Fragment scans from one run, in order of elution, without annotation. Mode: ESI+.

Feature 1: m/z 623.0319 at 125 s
{289.932, 50}, {331.944, 79}, {351.952, 60}, {393.964, 171}, {413.972, 115}, {415.966, 109}, {455.981, 156}, {457.979, 46}, {475.992, 166}, {477.986, 291}, {540.004, 784}, {541.006, 84}, {558.016, 253}, {623.032, 999}

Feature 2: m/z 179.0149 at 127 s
{56.934, 10}, {65.008, 105}, {74.992, 24}, {77.010, 19}, {90.990, 18}, {93.005, 42}, {95.022, 16}, {102.992, 44}, {105.010, 17}, {106.022, 12}, {107.994, 20}, {115.029, 14}, {118.988, 999}, {119.990, 65}, {121.003, 167}, {133.005, 11}, {134.007, 14}, {135.992, 553}, {136.995, 31}, {149.007, 36}, {151.016, 18}, {163.990, 50}, {179.015, 461}

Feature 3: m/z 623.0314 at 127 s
{289.931, 45}, {331.944, 69}, {351.952, 51}, {393.965, 157}, {413.971, 82}, {415.966, 114}, {455.983, 154}, {457.980, 45}, {475.989, 164}, {477.986, 265}, {540.004, 763}, {541.007, 74}, {558.013, 236}, {623.032, 999}

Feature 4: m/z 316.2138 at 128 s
{72.050, 489}, {73.055, 123}, {84.018, 70}, {86.068, 552}, {104.043, 92}, {116.045, 112}, {171.130, 999}, {172.132, 83}, {173.109, 343}, {179.014, 228}, {180.018, 52}, {180.997, 54}, {183.045, 50}, {187.090, 124}, {187.125, 328}, {199.130, 78}, {205.101, 113}, {207.013, 102}, {211.001, 62}, {217.138, 249}, {227.082, 55}

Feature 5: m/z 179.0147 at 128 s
{65.008, 181}, {74.993, 25}, {76.971, 35}, {77.010, 100}, {79.024, 36}, {91.026, 43}, {95.020, 39}, {102.022, 27}, {102.991, 64}, {103.030, 23}, {105.020, 49}, {118.988, 999}, {119.994, 31}, {121.005, 150}, {135.993, 653}, {136.998, 56}, {149.003, 21}, {163.993, 33}, {179.016, 433}

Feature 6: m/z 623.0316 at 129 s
{289.932, 49}, {331.944, 110}, {351.952, 41}, {373.956, 39}, {393.964, 177}, {395.962, 35}, {413.972, 110}, {415.966, 113}, {455.985, 126}, {457.978, 42}, {475.989, 170}, {477.986, 287}, {540.005, 814}, {541.007, 90}, {558.015, 239}, {623.032, 999}

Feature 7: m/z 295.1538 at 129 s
{86.069, 28}, {91.027, 155}, {92.029, 23}, {119.025, 192}, {121.040, 29}, {136.053, 999}, {137.056, 72}, {162.986, 15}, {179.012, 17}, {180.999, 18}, {186.986, 13}, {189.004, 12}

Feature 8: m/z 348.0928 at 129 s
{86.070, 26}, {94.025, 14}, {120.056, 25}, {130.040, 11}, {133.984, 23}, {134.991, 17}, {141.036, 11}, {144.043, 15}, {155.037, 19}, {172.003, 17}, {173.010, 37}, {174.016, 18}, {198.008, 27}, {199.015, 72}, {200.021, 43}, {201.030, 39}, {213.051, 15}, {215.118, 10}, {227.013, 17}, {243.009, 14}, {244.019, 10}, {245.024, 999}, {246.026, 133}, {247.020, 52}, {261.019, 33}, {304.100, 103}, {305.104, 13}

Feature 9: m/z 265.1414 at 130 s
{72.050, 519}, {93.042, 21}, {103.027, 59}, {104.030, 10}, {107.024, 28}, {116.047, 23}, {120.056, 999}, {121.059, 87}, {131.026, 36}, {149.037, 23}, {166.066, 190}, {167.068, 12}

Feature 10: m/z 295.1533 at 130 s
{86.068, 12}, {91.026, 155}, {107.022, 14}, {118.039, 21}, {119.024, 185}, {120.027, 11}, {132.079, 11}, {136.053, 999}, {137.055, 72}, {144.974, 15}, {162.987, 26}, {170.992, 14}, {180.997, 14}, {189.005, 13}

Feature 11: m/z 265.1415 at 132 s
{70.035, 15}, {72.050, 519}, {73.053, 13}, {85.000, 69}, {86.071, 11}, {93.042, 15}, {103.028, 62}, {105.006, 16}, {107.024, 10}, {116.045, 38}, {120.056, 999}, {121.059, 63}, {122.062, 15}, {131.025, 24}, {146.039, 20}, {149.039, 29}, {166.066, 153}, {167.072, 20}, {207.050, 17}

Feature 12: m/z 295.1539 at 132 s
{82.952, 34}, {84.053, 37}, {91.026, 169}, {118.043, 52}, {119.025, 342}, {120.029, 60}, {120.052, 28}, {123.056, 24}, {136.053, 999}, {137.055, 91}, {162.985, 85}, {167.062, 23}, {168.978, 40}, {170.992, 44}, {202.985, 29}, {220.993, 43}

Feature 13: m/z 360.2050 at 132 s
{70.035, 157}, {71.038, 68}, {72.050, 385}, {84.015, 131}, {86.068, 999}, {87.070, 70}, {102.029, 122}, {116.047, 93}, {129.043, 115}, {130.025, 93}, {132.077, 113}, {144.040, 67}, {148.038, 345}, {158.098, 166}, {159.072, 338}, {162.056, 104}, {170.038, 86}, {170.093, 99}, {173.108, 154}, {181.076, 94}, {185.146, 433}, {186.098, 187}, {187.069, 89}, {197.110, 364}, {209.076, 82}, {215.122, 436}, {247.116, 80}, {337.193, 108}

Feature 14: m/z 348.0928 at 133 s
{84.015, 46}, {86.067, 165}, {102.028, 40}, {104.045, 76}, {116.048, 27}, {120.055, 23}, {129.043, 18}, {130.039, 20}, {147.006, 20}, {155.061, 89}, {158.093, 24}, {172.003, 28}, {173.009, 32}, {174.017, 31}, {175.014, 19}, {183.061, 33}, {199.014, 113}, {200.022, 24}, {201.029, 21}, {215.087, 104}, {215.122, 78}, {218.007, 45}, {243.006, 21}, {245.024, 999}, {246.024, 120}, {247.021, 66}, {261.024, 25}, {304.101, 85}

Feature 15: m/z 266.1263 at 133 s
{72.050, 113}, {77.009, 51}, {84.054, 47}, {85.000, 999}, {86.004, 60}, {95.020, 15}, {103.028, 19}, {105.008, 245}, {106.012, 39}, {110.042, 12}, {117.048, 27}, {120.057, 213}, {121.059, 70}, {123.018, 50}, {124.016, 12}, {129.052, 18}, {131.025, 16}, {136.041, 32}, {144.080, 107}, {146.040, 13}, {148.989, 23}, {149.057, 13}, {164.954, 13}, {166.066, 38}, {207.049, 106}, {208.052, 22}, {266.124, 94}

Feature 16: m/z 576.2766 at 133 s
{101.043, 96}, {116.046, 80}, {120.056, 318}, {129.043, 183}, {146.070, 105}, {177.084, 93}, {186.069, 249}, {200.086, 299}, {203.096, 110}, {205.081, 484}, {226.105, 272}, {227.087, 553}, {228.093, 86}, {257.110, 168}, {262.106, 999}, {263.109, 163}, {288.123, 89}, {302.139, 75}, {305.148, 424}, {306.149, 127}, {314.136, 205}, {316.122, 118}, {333.143, 519}, {334.149, 80}, {350.173, 348}, {373.143, 141}, {433.216, 91}, {461.209, 450}

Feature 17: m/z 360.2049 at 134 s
{70.035, 82}, {72.050, 314}, {84.014, 100}, {86.068, 999}, {87.069, 56}, {102.029, 101}, {116.047, 99}, {129.079, 46}, {130.027, 59}, {144.042, 79}, {148.040, 185}, {149.041, 52}, {155.098, 47}, {155.126, 42}, {171.095, 41}, {173.108, 68}, {181.079, 74}, {183.093, 117}, {185.146, 699}, {186.093, 224}, {197.112, 50}, {200.117, 46}, {213.145, 147}, {215.121, 145}, {247.114, 234}, {248.114, 42}

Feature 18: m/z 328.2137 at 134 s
{70.034, 65}, {72.051, 88}, {86.068, 714}, {87.071, 55}, {116.045, 999}, {117.050, 76}, {129.079, 74}, {141.081, 59}, {169.119, 99}, {171.094, 85}, {173.115, 65}, {175.006, 67}, {177.077, 64}, {185.145, 619}, {186.151, 83}, {187.126, 92}, {229.138, 325}

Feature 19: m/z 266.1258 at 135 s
{72.051, 14}, {77.008, 11}, {79.024, 13}, {84.052, 27}, {85.000, 999}, {86.002, 24}, {105.007, 239}, {120.057, 46}, {121.058, 23}, {123.020, 33}, {129.054, 13}, {136.038, 23}, {144.079, 83}, {207.048, 107}, {208.050, 11}, {266.125, 58}

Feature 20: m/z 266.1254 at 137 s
{70.033, 28}, {84.052, 47}, {85.000, 999}, {86.002, 46}, {103.026, 52}, {105.008, 197}, {110.045, 36}, {116.045, 45}, {117.051, 33}, {120.056, 132}, {121.060, 102}, {123.021, 106}, {129.054, 34}, {136.039, 47}, {144.076, 31}, {148.988, 34}, {163.017, 49}, {164.986, 30}, {207.047, 145}, {219.005, 29}, {266.127, 54}

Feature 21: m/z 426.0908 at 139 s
{84.015, 110}, {116.047, 92}, {120.056, 138}, {120.985, 189}, {132.987, 61}, {136.052, 136}, {148.001, 276}, {148.982, 62}, {149.007, 225}, {150.010, 92}, {157.987, 96}, {160.983, 73}, {175.996, 999}, {176.982, 287}, {194.009, 618}, {195.015, 63}, {206.010, 94}, {213.106, 132}, {217.101, 83}, {234.006, 602}, {252.026, 60}, {259.089, 59}, {262.000, 102}, {279.028, 170}, {280.015, 108}, {297.042, 91}, {310.167, 83}, {351.051, 62}

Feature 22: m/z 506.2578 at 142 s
{70.034, 51}, {72.050, 21}, {136.053, 355}, {137.055, 30}, {169.113, 12}, {173.072, 999}, {174.075, 91}, {207.096, 648}, {208.099, 90}, {235.092, 380}, {236.096, 55}, {272.148, 44}, {334.165, 21}

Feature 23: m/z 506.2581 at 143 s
{70.034, 82}, {72.050, 35}, {136.053, 409}, {137.057, 44}, {169.115, 20}, {173.072, 999}, {174.076, 63}, {197.109, 14}, {207.096, 712}, {208.098, 104}, {235.093, 374}, {236.095, 49}, {272.145, 34}, {334.164, 19}, {335.170, 12}

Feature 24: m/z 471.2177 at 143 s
{86.068, 24}, {116.042, 27}, {147.003, 16}, {152.070, 14}, {173.108, 13}, {179.018, 23}, {187.091, 17}, {200.981, 14}, {201.108, 13}, {207.057, 19}, {209.074, 39}, {227.052, 15}, {229.107, 13}, {229.147, 14}, {245.173, 20}, {259.088, 16}, {277.105, 36}, {278.101, 13}, {291.125, 15}, {307.147, 13}, {308.149, 77}, {325.074, 13}, {337.126, 17}, {364.160, 130}, {365.164, 25}, {469.154, 13}, {469.251, 26}, {471.217, 999}

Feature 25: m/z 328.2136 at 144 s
{70.035, 134}, {72.051, 177}, {84.016, 57}, {86.068, 611}, {87.071, 44}, {116.045, 999}, {120.055, 47}, {130.062, 71}, {153.082, 44}, {173.105, 43}, {181.080, 41}, {185.147, 784}, {186.150, 60}, {206.957, 63}, {209.033, 53}, {213.144, 145}, {215.121, 74}, {230.980, 43}, {243.960, 41}, {247.011, 45}

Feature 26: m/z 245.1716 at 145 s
{69.037, 63}, {74.030, 82}, {84.016, 22}, {84.929, 26}, {85.000, 37}, {86.068, 999}, {87.070, 33}, {103.029, 49}, {120.056, 35}, {124.061, 23}, {128.048, 29}, {131.026, 112}, {132.078, 24}, {136.038, 113}, {137.039, 35}, {166.040, 21}, {169.043, 26}, {188.089, 59}, {209.037, 21}

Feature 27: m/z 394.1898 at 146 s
{70.037, 67}, {86.068, 353}, {116.044, 126}, {120.056, 999}, {121.059, 71}, {129.078, 49}, {136.053, 250}, {156.055, 64}, {158.078, 37}, {169.078, 36}, {175.104, 49}, {182.065, 36}, {185.110, 33}, {197.107, 33}, {200.112, 51}, {213.106, 107}, {215.124, 56}, {217.077, 47}, {233.149, 134}, {235.103, 35}, {239.131, 36}, {253.076, 36}, {261.146, 46}, {271.091, 40}, {280.121, 44}, {281.099, 113}, {289.016, 82}, {291.104, 58}

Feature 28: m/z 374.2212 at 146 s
{69.039, 52}, {72.051, 219}, {84.016, 171}, {85.057, 48}, {86.068, 991}, {87.071, 89}, {102.028, 177}, {109.003, 51}, {116.045, 93}, {129.078, 70}, {130.027, 53}, {144.043, 857}, {145.045, 70}, {146.095, 156}, {147.054, 73}, {147.090, 43}, {151.017, 45}, {156.057, 70}, {162.055, 999}, {163.058, 69}, {169.117, 58}, {183.094, 70}, {185.036, 66}, {185.146, 519}, {201.104, 86}, {212.894, 53}, {213.143, 56}, {261.131, 143}

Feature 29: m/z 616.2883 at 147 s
{70.034, 115}, {130.063, 115}, {145.027, 175}, {157.077, 89}, {173.109, 457}, {201.105, 142}, {245.065, 90}, {246.098, 67}, {276.115, 98}, {287.123, 73}, {296.147, 75}, {299.124, 98}, {302.122, 181}, {310.140, 554}, {315.158, 86}, {354.167, 999}, {354.671, 294}, {388.179, 81}, {393.962, 96}, {398.199, 70}, {401.187, 64}, {455.978, 91}, {475.987, 195}, {516.220, 95}, {516.735, 97}, {523.260, 103}, {540.000, 313}, {558.015, 119}

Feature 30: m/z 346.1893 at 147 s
{70.034, 49}, {72.051, 216}, {86.068, 174}, {87.028, 58}, {97.997, 60}, {120.055, 50}, {127.062, 206}, {128.045, 49}, {132.079, 76}, {141.081, 146}, {142.063, 474}, {144.044, 104}, {162.069, 54}, {166.067, 155}, {169.078, 240}, {170.041, 52}, {170.060, 78}, {170.078, 61}, {183.094, 99}, {187.088, 999}, {188.092, 75}, {200.019, 52}, {200.125, 57}, {201.105, 200}, {212.075, 194}, {213.077, 56}, {231.114, 61}, {245.022, 113}

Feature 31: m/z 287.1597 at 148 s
{70.034, 348}, {72.051, 219}, {86.068, 86}, {98.033, 105}, {112.061, 423}, {114.078, 132}, {115.062, 179}, {116.046, 621}, {117.052, 68}, {129.077, 85}, {130.075, 212}, {132.078, 269}, {143.096, 176}, {153.116, 106}, {157.078, 88}, {158.072, 557}, {175.100, 641}, {176.100, 73}, {181.115, 120}, {182.099, 96}, {184.115, 205}, {189.105, 181}, {200.112, 191}, {228.108, 491}, {229.108, 70}, {241.152, 101}, {243.167, 73}, {287.159, 999}

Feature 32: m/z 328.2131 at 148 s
{70.034, 334}, {72.051, 34}, {84.052, 53}, {86.068, 358}, {116.047, 150}, {118.062, 75}, {121.001, 31}, {129.078, 49}, {139.981, 33}, {142.100, 56}, {149.048, 41}, {155.095, 40}, {164.073, 406}, {169.111, 71}, {183.007, 33}, {183.129, 182}, {197.113, 52}, {211.126, 66}, {215.123, 934}, {216.126, 94}, {219.118, 40}, {229.139, 999}, {230.142, 79}, {239.122, 45}, {282.132, 36}, {296.147, 33}, {317.088, 33}, {326.156, 175}

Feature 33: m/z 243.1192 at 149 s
{84.016, 999}, {86.068, 947}, {108.055, 69}, {120.057, 85}, {132.079, 221}, {136.039, 52}, {141.043, 35}, {152.083, 36}, {158.949, 35}, {168.991, 41}, {197.108, 84}, {227.065, 32}, {241.127, 39}

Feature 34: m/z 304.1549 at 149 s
{72.051, 224}, {86.068, 156}, {98.034, 30}, {117.034, 33}, {118.041, 64}, {120.057, 22}, {127.063, 25}, {130.042, 134}, {131.045, 28}, {132.058, 429}, {133.061, 32}, {142.044, 102}, {143.096, 72}, {144.059, 405}, {145.061, 35}, {146.038, 355}, {147.043, 28}, {157.113, 42}, {159.071, 999}, {160.057, 58}, {160.074, 96}, {170.041, 235}, {171.046, 45}, {188.052, 953}, {189.056, 91}, {203.121, 58}, {205.081, 65}, {287.126, 44}

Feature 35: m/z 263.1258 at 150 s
{51.048, 18}, {70.034, 66}, {85.001, 24}, {86.069, 34}, {91.027, 36}, {93.041, 56}, {98.949, 16}, {103.027, 164}, {107.024, 20}, {116.046, 260}, {117.049, 18}, {119.049, 14}, {120.056, 999}, {121.060, 85}, {129.046, 34}, {136.052, 20}, {136.999, 129}, {145.022, 18}, {145.047, 30}, {145.080, 22}, {155.027, 48}, {159.018, 16}, {172.855, 17}, {173.040, 180}, {191.052, 31}, {201.040, 43}

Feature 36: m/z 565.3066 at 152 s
{86.068, 178}, {131.059, 113}, {132.079, 171}, {133.082, 55}, {141.042, 53}, {143.097, 72}, {156.056, 48}, {159.056, 348}, {160.057, 75}, {171.092, 321}, {172.096, 92}, {187.126, 75}, {213.108, 52}, {215.122, 412}, {216.127, 55}, {226.140, 74}, {227.127, 64}, {233.134, 530}, {234.136, 77}, {272.148, 999}, {273.153, 104}, {290.159, 245}, {338.193, 52}, {339.237, 58}, {385.235, 533}, {386.241, 121}, {403.247, 140}, {404.248, 60}

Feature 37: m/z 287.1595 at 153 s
{70.034, 166}, {85.035, 77}, {86.032, 164}, {86.068, 133}, {95.035, 90}, {110.046, 94}, {111.030, 83}, {112.061, 199}, {114.029, 72}, {115.063, 81}, {116.045, 312}, {124.088, 78}, {126.031, 165}, {128.058, 360}, {130.074, 132}, {153.116, 331}, {156.056, 156}, {158.074, 99}, {174.067, 999}, {175.070, 73}, {175.098, 166}, {181.114, 610}, {182.098, 467}, {184.113, 72}, {224.125, 111}, {227.123, 411}, {228.106, 344}, {287.159, 696}

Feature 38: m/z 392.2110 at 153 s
{70.034, 253}, {84.015, 45}, {86.067, 141}, {98.035, 40}, {99.067, 36}, {102.028, 48}, {116.047, 46}, {120.056, 237}, {126.032, 33}, {128.049, 43}, {132.042, 40}, {136.053, 123}, {138.069, 56}, {144.046, 41}, {147.021, 34}, {156.042, 41}, {166.065, 62}, {167.064, 45}, {182.063, 60}, {183.094, 103}, {186.075, 59}, {211.126, 63}, {215.125, 33}, {227.026, 33}, {249.105, 53}, {249.142, 70}, {279.121, 999}, {280.126, 191}

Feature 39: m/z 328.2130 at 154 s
{70.035, 515}, {71.039, 38}, {72.050, 77}, {86.068, 244}, {91.025, 53}, {110.046, 42}, {116.044, 37}, {128.045, 58}, {132.079, 31}, {136.054, 117}, {138.042, 33}, {146.039, 33}, {169.113, 288}, {170.040, 34}, {171.094, 36}, {183.128, 63}, {186.075, 35}, {186.091, 51}, {192.069, 52}, {197.109, 70}, {205.018, 32}, {215.123, 999}, {216.124, 89}, {229.139, 36}, {231.155, 48}

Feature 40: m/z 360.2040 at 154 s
{70.035, 105}, {72.052, 83}, {84.015, 147}, {86.067, 208}, {102.029, 166}, {116.046, 273}, {120.056, 999}, {121.060, 67}, {129.043, 48}, {129.079, 71}, {132.078, 115}, {144.042, 54}, {156.082, 46}, {158.072, 46}, {158.098, 55}, {166.029, 141}, {172.088, 66}, {183.092, 67}, {184.041, 214}, {185.043, 47}, {185.143, 89}, {189.066, 75}, {197.112, 121}, {201.106, 264}, {219.132, 244}, {229.103, 51}, {243.118, 250}, {358.168, 74}

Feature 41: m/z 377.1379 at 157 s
{86.068, 245}, {99.018, 92}, {102.029, 64}, {116.046, 62}, {120.057, 446}, {129.082, 52}, {141.080, 93}, {148.998, 63}, {159.071, 65}, {169.079, 75}, {172.066, 251}, {183.011, 70}, {186.098, 83}, {187.092, 52}, {197.102, 50}, {198.049, 120}, {199.164, 57}, {200.064, 146}, {200.110, 114}, {216.059, 203}, {217.076, 74}, {243.071, 999}, {244.075, 180}, {245.074, 74}, {289.132, 49}, {359.126, 71}, {360.133, 50}, {377.136, 335}

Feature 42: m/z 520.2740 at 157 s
{70.034, 84}, {72.051, 25}, {136.053, 277}, {137.056, 34}, {169.112, 13}, {187.089, 999}, {188.092, 100}, {197.110, 16}, {207.096, 522}, {208.099, 63}, {231.118, 11}, {235.092, 301}, {236.096, 40}, {286.164, 32}, {334.166, 17}

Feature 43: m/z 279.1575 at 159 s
{69.038, 67}, {86.068, 999}, {87.072, 50}, {103.028, 26}, {120.056, 577}, {121.060, 43}, {131.025, 14}, {146.038, 11}, {149.038, 15}, {166.066, 170}, {167.070, 13}, {207.015, 19}

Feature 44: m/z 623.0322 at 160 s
{287.936, 40}, {289.932, 55}, {331.943, 74}, {351.953, 66}, {393.963, 161}, {413.971, 116}, {415.967, 123}, {455.981, 133}, {457.979, 48}, {475.989, 152}, {477.987, 260}, {540.004, 836}, {541.007, 98}, {558.013, 300}, {623.031, 999}

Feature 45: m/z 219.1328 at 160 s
{77.006, 71}, {81.041, 45}, {91.024, 34}, {95.022, 50}, {98.948, 110}, {103.028, 587}, {105.044, 34}, {110.981, 44}, {113.015, 36}, {115.028, 73}, {116.976, 42}, {131.025, 999}, {132.029, 40}, {135.021, 46}, {137.003, 108}, {175.021, 41}, {180.995, 35}, {189.001, 76}, {191.020, 37}, {193.030, 37}, {200.111, 37}, {202.104, 117}, {203.015, 54}, {205.000, 41}, {207.016, 81}

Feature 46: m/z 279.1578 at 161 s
{69.039, 75}, {84.015, 29}, {86.068, 999}, {87.070, 37}, {98.948, 97}, {103.026, 29}, {105.045, 13}, {107.021, 15}, {110.046, 28}, {120.056, 854}, {121.060, 72}, {131.026, 39}, {146.037, 17}, {149.038, 13}, {166.066, 125}, {167.070, 20}, {173.008, 31}, {175.023, 46}, {186.073, 14}, {191.020, 87}, {191.066, 15}, {193.035, 80}, {204.995, 14}, {209.033, 66}, {211.046, 51}, {223.048, 13}, {235.044, 19}, {253.052, 13}

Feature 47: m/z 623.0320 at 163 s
{289.931, 49}, {290.916, 44}, {331.944, 82}, {351.950, 52}, {393.963, 176}, {413.970, 127}, {415.967, 113}, {455.983, 157}, {457.980, 52}, {475.990, 155}, {477.985, 296}, {540.003, 860}, {541.005, 107}, {558.015, 239}, {559.017, 38}, {623.031, 999}

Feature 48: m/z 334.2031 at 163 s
{70.035, 50}, {86.067, 35}, {103.028, 34}, {120.056, 36}, {121.004, 32}, {128.082, 12}, {131.025, 728}, {132.029, 65}, {137.001, 14}, {163.018, 27}, {173.109, 52}, {188.089, 999}, {189.092, 102}, {190.098, 11}, {204.154, 14}, {217.033, 32}, {316.191, 25}, {317.175, 19}, {334.202, 85}

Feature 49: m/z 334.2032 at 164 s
{70.035, 35}, {86.068, 53}, {103.028, 71}, {112.051, 22}, {116.045, 12}, {120.057, 88}, {121.005, 69}, {128.084, 17}, {131.026, 886}, {132.029, 86}, {132.078, 22}, {136.999, 20}, {163.018, 45}, {173.109, 84}, {175.019, 14}, {187.130, 11}, {188.089, 999}, {189.092, 119}, {190.095, 12}, {217.034, 38}, {219.118, 13}, {299.043, 17}, {316.190, 21}, {317.178, 12}, {334.202, 60}

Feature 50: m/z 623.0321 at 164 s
{289.930, 46}, {331.944, 76}, {333.940, 41}, {351.951, 53}, {373.958, 47}, {393.964, 169}, {413.969, 96}, {415.966, 107}, {455.985, 158}, {475.990, 159}, {477.986, 352}, {540.004, 886}, {541.008, 84}, {558.015, 265}, {623.031, 999}

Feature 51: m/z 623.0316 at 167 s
{289.931, 57}, {331.944, 90}, {351.952, 62}, {353.947, 37}, {393.965, 145}, {413.971, 105}, {415.965, 126}, {455.982, 163}, {457.980, 52}, {475.990, 178}, {477.985, 299}, {540.004, 784}, {541.006, 86}, {558.016, 282}, {623.032, 999}

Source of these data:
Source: Pholiota flammans
Acquired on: impact HD
Study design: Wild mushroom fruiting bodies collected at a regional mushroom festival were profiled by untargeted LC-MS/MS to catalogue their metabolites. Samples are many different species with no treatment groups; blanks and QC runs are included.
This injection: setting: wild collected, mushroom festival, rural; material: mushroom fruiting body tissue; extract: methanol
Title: Mount Pisgah Mushrooms 2019 Samples
MassIVE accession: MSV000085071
